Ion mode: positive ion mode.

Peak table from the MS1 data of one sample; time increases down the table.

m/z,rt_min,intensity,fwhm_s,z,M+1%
575.591,3.92,7.7e3,2,-,-
568.855,3.92,6.3e3,2,-,-
573.616,3.92,5.4e3,2,-,-
575.343,3.93,7.5e3,1,2,60
759.790,3.93,5.9e3,2,-,-
760.581,3.93,2.5e4,21,-,-
584.121,3.93,2.1e4,2,-,-
585.360,3.93,1.9e4,2,-,-
583.872,3.93,1.8e4,2,2,77
586.352,3.93,7.2e3,2,-,-
584.620,3.93,6.3e3,2,-,-
585.106,3.94,1.6e4,2,2,77
772.815,3.94,1.1e4,2,-,-
586.601,3.94,8.5e3,1,-,-
774.470,3.94,6.4e3,2,-,-
787.824,3.94,5.9e3,2,-,-
595.128,3.94,2.5e4,2,-,-
596.367,3.94,2.2e4,2,-,-
594.878,3.94,1.9e4,2,2,83
596.115,3.94,1.8e4,2,2,72
782.564,3.94,1.0e4,14,-,-
787.155,3.94,8.7e3,2,-,-
597.356,3.94,8.2e3,1,-,-
595.631,3.94,7.1e3,2,-,-
789.141,3.94,7.1e3,2,-,-
596.866,3.94,5.9e3,2,-,-
590.871,3.94,5.8e3,2,-,-
784.580,3.95,7.8e3,18,-,-
606.135,3.95,2.7e4,2,-,-
607.372,3.95,2.6e4,2,1,37
605.885,3.95,2.3e4,2,2,79
607.124,3.95,2.1e4,2,2,74
608.615,3.95,1.1e4,2,-,-
801.833,3.95,9.7e3,2,3,107
606.635,3.95,8.5e3,1,-,-
399.769,3.95,8.3e3,22,-,-
607.875,3.95,7.6e3,2,-,-
601.875,3.95,7.3e3,2,-,-
803.814,3.96,7.2e3,2,-,-
617.142,3.96,3.6e4,2,-,-
618.381,3.96,2.9e4,2,-,-
616.889,3.96,2.7e4,2,2,86
618.129,3.96,2.7e4,2,2,75
619.623,3.96,1.4e4,2,-,-
816.507,3.96,8.9e3,2,3,135
618.882,3.96,8.6e3,2,-,-
818.159,3.96,8.4e3,3,3,100
612.886,3.96,7.6e3,2,-,-
498.106,3.96,6.0e3,2,-,-
498.307,3.96,5.8e3,2,-,-
617.641,3.97,1.0e4,2,-,-
619.371,3.97,9.9e3,2,2,84
628.150,3.97,4.0e4,2,-,-
629.385,3.97,3.1e4,2,-,-
627.895,3.97,2.8e4,2,2,97
629.135,3.97,2.5e4,2,2,88
628.652,3.97,1.3e4,2,-,-
630.379,3.97,1.1e4,2,2,89
623.890,3.97,9.9e3,2,-,-
629.887,3.97,9.6e3,2,-,-
831.180,3.97,9.3e3,2,3,156
506.914,3.97,9.2e3,2,-,-
832.836,3.97,7.5e3,3,3,107
503.710,3.97,6.9e3,1,-,-
507.907,3.97,6.8e3,2,-,-
507.316,3.97,6.7e3,2,-,-
506.126,3.97,6.6e3,2,-,-
623.638,3.97,6.2e3,2,-,-
503.509,3.97,5.7e3,1,-,-
639.656,3.98,1.6e4,2,-,-
516.123,3.98,1.1e4,2,-,-
516.711,3.98,1.1e4,2,-,-
516.322,3.98,5.7e3,2,-,-
636.136,3.98,5.6e3,1,-,-
512.717,3.98,5.6e3,2,-,-
639.155,3.98,4.4e4,2,-,-
640.394,3.98,3.7e4,2,-,-
638.904,3.98,3.5e4,2,2,84
640.145,3.98,2.9e4,2,2,81
515.920,3.98,1.8e4,2,-,-
515.718,3.98,1.5e4,2,-,-
514.931,3.98,1.3e4,2,-,-
641.388,3.98,1.3e4,2,2,78
516.915,3.98,1.3e4,2,-,-
845.856,3.98,1.2e4,2,3,135
847.844,3.98,1.1e4,3,3,79
514.731,3.98,1.1e4,2,-,-
634.897,3.98,1.1e4,2,-,-
640.896,3.98,1.0e4,2,-,-
515.131,3.98,9.3e3,2,-,-
512.515,3.98,9.0e3,2,-,-
511.525,3.98,8.2e3,2,-,-
517.112,3.98,7.4e3,2,-,-
512.313,3.98,7.1e3,2,-,-
634.648,3.98,7.1e3,2,2,88
650.161,3.99,5.4e4,2,-,-
651.401,3.99,4.5e4,2,-,-
649.911,3.99,3.7e4,2,2,100
651.151,3.99,3.3e4,2,2,90
524.725,3.99,3.0e4,2,-,-
524.527,3.99,2.5e4,2,-,-
523.739,3.99,2.2e4,2,-,-
525.719,3.99,2.1e4,2,-,-
524.930,3.99,2.1e4,2,-,-
650.662,3.99,1.9e4,2,-,-
860.535,3.99,1.6e4,2,3,124
651.901,3.99,1.5e4,2,2,100
523.534,3.99,1.5e4,2,-,-
523.937,3.99,1.4e4,2,-,-
645.902,3.99,1.3e4,2,-,-
862.183,3.99,1.2e4,2,3,115
521.318,3.99,1.1e4,2,-,-
521.122,3.99,8.7e3,2,-,-
520.532,3.99,8.1e3,2,-,-
521.523,3.99,7.9e3,2,-,-
645.651,3.99,7.7e3,2,-,-
526.515,3.99,6.6e3,2,-,-
646.892,3.99,5.7e3,1,-,-
652.645,3.99,2.0e4,2,-,-
529.920,3.99,1.3e4,2,-,-
525.128,3.99,8.4e3,2,-,-
520.131,3.99,7.5e3,1,-,-
522.317,3.99,6.9e3,2,-,-
653.880,3.99,6.1e3,2,-,-
661.168,4.00,6.3e4,2,-,-
662.406,4.00,5.6e4,2,-,-
660.917,4.00,4.8e4,2,2,100
533.534,4.00,4.1e4,2,-,-
662.153,4.00,4.0e4,2,2,98
533.733,4.00,3.0e4,2,-,-
533.329,4.00,3.0e4,2,-,-
532.542,4.00,2.9e4,2,-,-
534.527,4.00,2.7e4,2,-,-
532.344,4.00,2.5e4,2,-,-
661.669,4.00,2.3e4,2,-,-
534.322,4.00,2.1e4,2,-,-
532.742,4.00,2.0e4,2,-,-
663.398,4.00,2.0e4,3,2,91
875.207,4.00,2.0e4,2,3,123
662.912,4.00,1.9e4,1,-,-
529.139,4.00,1.7e4,1,-,-
877.195,4.00,1.7e4,2,-,-
534.727,4.00,1.6e4,1,-,-
656.909,4.00,1.6e4,3,-,-
530.128,4.00,1.4e4,2,-,-
877.528,4.00,1.3e4,2,-,-
533.932,4.00,1.3e4,2,-,-
529.336,4.00,1.2e4,1,-,-
528.933,4.00,1.1e4,2,-,-
530.327,4.00,9.4e3,1,-,-
657.160,4.00,9.0e3,1,-,-
658.148,4.00,7.2e3,1,-,-
658.401,4.00,6.3e3,2,-,-
542.336,4.00,5.1e4,2,-,-
671.922,4.00,5.1e4,2,2,113
673.162,4.00,5.0e4,2,2,91
542.135,4.00,4.8e4,2,-,-
542.537,4.00,4.1e4,2,-,-
541.146,4.00,3.1e4,2,-,-
541.549,4.00,3.0e4,2,-,-
663.651,4.00,2.7e4,2,-,-
672.673,4.00,2.7e4,2,-,-
889.882,4.00,2.6e4,2,3,132
543.532,4.00,2.3e4,2,-,-
673.915,4.00,2.3e4,2,-,-
538.928,4.00,1.9e4,2,1,40
667.915,4.00,1.9e4,2,-,-
891.538,4.00,1.9e4,2,3,121
537.940,4.00,1.8e4,2,-,-
724.422,4.00,1.3e4,2,-,-
786.597,4.00,1.2e4,15,-,-
541.748,4.00,1.2e4,2,-,-
538.142,4.00,1.2e4,2,-,-
667.662,4.00,1.1e4,2,-,-
893.519,4.00,7.6e3,2,-,-
664.633,4.00,7.2e3,1,-,-
648.393,4.00,7.0e3,2,-,-
684.168,4.01,5.1e4,2,2,85
541.348,4.01,4.3e4,2,-,-
543.330,4.01,3.6e4,2,-,-
683.682,4.01,3.0e4,2,-,-
674.405,4.01,2.4e4,2,-,-
684.923,4.01,2.2e4,2,-,-
551.546,4.01,2.1e4,2,-,-
547.535,4.01,1.6e4,2,-,-
544.327,4.01,1.5e4,2,-,-
678.670,4.01,1.0e4,2,-,-
675.893,4.01,8.9e3,2,-,-
541.937,4.01,8.8e3,2,-,-
675.641,4.01,8.2e3,2,-,-
547.313,4.01,6.4e3,2,-,-
556.119,4.01,5.8e3,2,-,-
560.941,4.02,6.6e4,2,-,-
550.153,4.02,6.3e4,2,-,-
550.942,4.02,5.8e4,2,-,-
682.929,4.02,5.6e4,2,2,100
551.343,4.02,4.9e4,2,-,-
550.353,4.02,4.6e4,2,-,-
552.138,4.02,4.4e4,2,-,-
561.140,4.02,4.3e4,2,-,-
549.951,4.02,4.3e4,2,-,-
560.346,4.02,4.0e4,2,-,-
559.357,4.02,3.8e4,2,-,-
551.934,4.02,3.1e4,2,-,-
685.666,4.02,2.9e4,2,-,-
904.559,4.02,2.7e4,2,3,144
546.744,4.02,2.4e4,2,-,-
547.736,4.02,2.2e4,2,-,-
685.916,4.02,2.1e4,2,-,-
906.212,4.02,2.0e4,2,3,121
550.553,4.02,1.9e4,2,-,-
678.922,4.02,1.8e4,2,-,-
552.920,4.02,1.2e4,2,-,-
908.201,4.02,1.0e4,2,-,-
553.317,4.02,9.1e3,2,-,-
686.895,4.02,9.1e3,2,-,-
686.644,4.02,7.6e3,2,-,-
695.175,4.03,6.1e4,2,2,104
569.157,4.03,4.6e4,2,-,-
568.161,4.03,3.9e4,1,-,-
694.689,4.03,3.8e4,2,-,-
919.232,4.03,3.7e4,2,3,163
921.222,4.03,3.6e4,2,-,-
696.421,4.03,3.0e4,3,-,-
565.146,4.03,2.7e4,2,-,-
689.926,4.03,2.2e4,2,-,-
561.731,4.03,2.1e4,1,-,-
556.743,4.03,1.9e4,2,-,-
922.869,4.03,1.4e4,2,-,-
564.927,4.03,1.2e4,2,-,-
697.902,4.03,1.1e4,2,-,-
557.318,4.03,1.0e4,2,-,-
572.530,4.03,8.9e3,2,-,-
569.547,4.03,6.5e4,2,-,-
933.913,4.03,4.5e4,2,3,150
705.694,4.03,4.2e4,2,-,-
935.563,4.03,3.6e4,2,3,121
564.356,4.03,3.5e4,2,-,-
565.347,4.03,3.4e4,1,-,-
570.529,4.03,3.0e4,2,-,-
565.548,4.03,2.8e4,1,-,-
564.558,4.03,2.7e4,2,-,-
700.938,4.03,2.3e4,2,-,-
570.930,4.03,2.3e4,2,-,-
564.151,4.03,2.2e4,2,-,-
573.730,4.03,1.7e4,2,-,-
937.217,4.03,1.7e4,1,3,113
557.541,4.03,1.6e4,2,-,-
570.329,4.03,1.5e4,2,1,53
559.551,4.03,1.5e4,1,-,-
571.130,4.03,1.5e4,2,-,-
566.544,4.03,1.5e4,2,-,-
708.909,4.03,1.4e4,2,-,-
700.680,4.03,1.3e4,1,-,-
572.731,4.03,1.2e4,2,-,-
710.411,4.03,1.2e4,2,1,60
709.160,4.03,1.0e4,1,-,-
699.408,4.03,9.1e3,1,-,-
943.576,4.03,8.5e3,1,-,-
577.958,4.04,6.5e4,2,-,-
948.585,4.04,5.7e4,2,3,140
716.702,4.04,5.4e4,1,-,-
576.964,4.04,4.7e4,2,-,-
717.940,4.04,4.4e4,2,-,-
574.147,4.04,4.3e4,3,-,-
573.157,4.04,4.3e4,2,-,-
950.237,4.04,4.3e4,2,3,144
579.543,4.04,4.1e4,2,-,-
573.362,4.04,3.9e4,2,-,-
578.952,4.04,3.7e4,2,-,-
579.331,4.04,2.9e4,3,1,41
572.961,4.04,2.9e4,1,-,-
711.940,4.04,2.4e4,2,-,-
712.192,4.04,2.0e4,2,-,-
568.355,4.04,1.7e4,2,-,-
582.532,4.04,1.5e4,2,-,-
581.535,4.04,1.4e4,2,-,-
713.179,4.04,1.4e4,1,-,-
939.200,4.04,1.3e4,2,-,-
710.165,4.04,1.3e4,2,-,-
576.129,4.04,1.1e4,2,-,-
692.417,4.04,9.4e3,2,-,-
575.530,4.04,8.5e3,1,-,-
721.922,4.04,7.8e3,2,2,113
575.731,4.04,6.8e3,2,-,-
718.685,4.04,5.4e4,2,-,-
582.758,4.04,3.8e4,1,-,-
718.933,4.04,3.7e4,2,-,-
574.353,4.04,3.1e4,2,-,-
586.964,4.04,2.7e4,1,-,-
966.568,4.04,2.4e4,2,3,101
730.186,4.04,1.8e4,2,-,-
719.916,4.04,1.7e4,2,-,-
579.134,4.04,1.6e4,2,-,-
951.891,4.04,1.6e4,2,3,132
719.668,4.04,1.6e4,2,2,84
588.736,4.04,1.5e4,2,-,-
721.666,4.04,1.3e4,2,-,-
579.932,4.04,1.3e4,2,-,-
953.539,4.04,1.1e4,1,3,164
583.531,4.04,1.1e4,2,-,-
575.933,4.04,1.0e4,1,-,-
584.736,4.04,1.0e4,2,-,-
585.775,4.05,6.4e4,2,-,-
729.689,4.05,5.8e4,2,-,-
581.968,4.05,5.8e4,2,-,-
582.957,4.05,5.7e4,2,1,49
963.257,4.05,5.6e4,2,3,167
727.709,4.05,5.2e4,2,-,-
728.948,4.05,4.7e4,2,-,-
964.912,4.05,4.6e4,2,3,143
729.439,4.05,4.4e4,2,2,90
582.166,4.05,4.0e4,2,-,-
583.158,4.05,3.7e4,2,-,-
722.948,4.05,3.3e4,2,-,-
588.136,4.05,2.8e4,2,1,55
588.539,4.05,2.7e4,2,-,-
595.766,4.05,2.5e4,2,-,-
968.555,4.05,2.5e4,1,-,-
732.169,4.05,1.9e4,2,2,81
575.353,4.05,1.9e4,1,-,-
723.203,4.05,1.9e4,2,-,-
968.874,4.05,1.8e4,2,-,-
587.937,4.05,1.6e4,1,-,-
730.673,4.05,1.5e4,1,2,112
492.465,4.05,1.1e4,1,-,-
593.138,4.05,1.0e4,1,-,-
977.936,4.05,6.5e4,2,3,168
591.762,4.05,6.1e4,2,1,56
740.692,4.05,5.6e4,2,-,-
979.589,4.05,5.5e4,2,3,124
739.955,4.05,5.1e4,2,-,-
596.564,4.05,4.8e4,2,-,-
740.947,4.05,4.6e4,2,-,-
591.962,4.05,3.6e4,2,1,62
596.943,4.05,3.4e4,2,1,52
597.343,4.05,3.1e4,2,-,-
592.541,4.05,2.7e4,2,-,-
733.952,4.05,2.7e4,2,-,-
571.747,4.05,2.3e4,2,-,-
580.755,4.05,2.1e4,2,-,-
734.206,4.05,2.1e4,2,-,-
608.951,4.05,2.0e4,2,-,-
981.236,4.05,1.9e4,1,3,139
596.742,4.05,1.9e4,2,-,-
732.422,4.05,1.9e4,1,1,45
730.921,4.05,1.9e4,2,-,-
600.142,4.05,1.8e4,2,-,-
582.365,4.05,1.7e4,1,-,-
714.435,4.05,1.6e4,2,-,-
495.968,4.05,1.3e4,1,-,-
601.143,4.05,1.2e4,1,-,-
734.928,4.05,1.2e4,1,-,-
592.337,4.05,1.2e4,2,-,-
725.421,4.05,1.1e4,2,-,-
584.934,4.05,1.0e4,1,-,-
749.720,4.06,6.4e4,2,-,-
590.769,4.06,5.8e4,2,-,-
750.963,4.06,5.7e4,2,-,-
605.369,4.06,5.2e4,2,-,-
994.269,4.06,4.9e4,2,3,147
599.377,4.06,4.6e4,2,-,-
585.965,4.06,3.3e4,2,-,-
594.773,4.06,3.2e4,2,-,-
604.571,4.06,3.2e4,2,-,-
606.150,4.06,3.1e4,2,-,-
616.369,4.06,3.1e4,1,-,-
997.895,4.06,2.8e4,1,-,-
506.973,4.06,2.7e4,1,3,97
752.195,4.06,2.5e4,1,-,-
506.313,4.06,2.5e4,2,-,-
996.247,4.06,2.5e4,1,-,-
743.178,4.06,2.4e4,2,-,-
745.211,4.06,2.1e4,2,-,-
606.350,4.06,2.1e4,2,-,-
741.928,4.06,2.1e4,2,-,-
743.428,4.06,2.0e4,2,-,-
982.885,4.06,1.9e4,1,3,136
504.302,4.06,1.9e4,2,-,-
741.677,4.06,1.6e4,2,2,95
504.134,4.06,1.6e4,2,-,-
597.543,4.06,1.6e4,2,-,-
593.742,4.06,1.4e4,1,-,-
982.234,4.06,1.1e4,1,-,-
751.702,4.06,5.8e4,3,-,-
599.778,4.06,5.5e4,2,-,-
605.961,4.06,5.0e4,2,-,-
613.377,4.06,5.0e4,2,-,-
609.169,4.06,4.9e4,3,-,-
751.950,4.06,4.8e4,1,-,-
609.573,4.06,4.6e4,2,-,-
600.770,4.06,4.3e4,2,-,-
754.438,4.06,3.2e4,2,-,-
617.756,4.06,2.8e4,2,-,-
998.234,4.06,2.4e4,2,-,-
752.937,4.06,2.4e4,1,-,-
601.344,4.06,2.3e4,2,-,-
605.547,4.06,2.0e4,2,-,-
753.183,4.06,1.9e4,1,-,-
506.483,4.06,1.9e4,1,-,-
